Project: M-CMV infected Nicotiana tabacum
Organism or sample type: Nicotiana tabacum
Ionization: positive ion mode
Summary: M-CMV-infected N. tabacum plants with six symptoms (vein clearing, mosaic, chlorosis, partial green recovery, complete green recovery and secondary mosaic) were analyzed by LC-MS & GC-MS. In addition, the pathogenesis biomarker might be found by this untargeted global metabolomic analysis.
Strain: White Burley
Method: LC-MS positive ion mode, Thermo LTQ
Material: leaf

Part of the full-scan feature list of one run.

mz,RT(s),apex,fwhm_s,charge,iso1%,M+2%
341.1,80,7.8e4,2,1,24,-
461.2,80,8.2e4,1,1,28,-
186.1,81,4.6e6,2,1,10,2
138.1,81,2.9e6,1,1,9,1
371.1,81,5.0e5,2,1,26,6
323.1,81,1.2e5,1,-,-,-
185.2,81,9.3e4,2,-,-,-
367.0,82,1.3e5,1,1,23,7
370.4,82,1.1e5,1,-,-,-
182.1,82,6.4e5,2,1,12,-
357.3,82,9.5e4,1,1,26,-
488.2,83,9.4e4,2,-,-,-
245.0,83,9.4e5,2,1,12,3
488.9,83,3.8e5,2,1,18,6
599.5,83,1.2e5,2,1,32,11
214.2,84,9.3e4,2,-,-,-
256.1,85,2.8e5,2,1,11,-
136.0,85,1.2e5,2,-,-,-
102.1,86,9.2e4,17,-,-,-
168.0,86,1.0e5,2,-,-,-
205.0,87,3.4e5,2,1,10,-
188.1,87,1.3e5,2,-,-,-
132.0,88,2.0e6,2,1,8,1
307.1,88,9.1e4,2,1,19,-
123.1,88,8.0e4,2,-,-,-
214.2,88,1.3e5,2,1,17,12
176.1,88,9.9e4,2,-,-,-
135.0,91,1.9e7,2,1,6,1
269.0,91,7.6e5,2,1,14,-
268.3,91,1.6e5,4,-,-,-
208.0,91,1.0e5,2,1,12,-
132.1,92,1.6e6,2,1,8,-
266.0,92,1.1e5,2,-,-,-
348.2,92,2.0e5,2,1,15,4
284.2,93,8.1e4,2,-,-,-
126.1,94,1.7e5,2,1,13,-
237.8,97,4.1e5,1,-,-,-
474.4,97,2.3e5,1,1,26,5
88.0,98,1.6e5,2,-,-,-
169.1,98,1.9e5,2,1,13,16
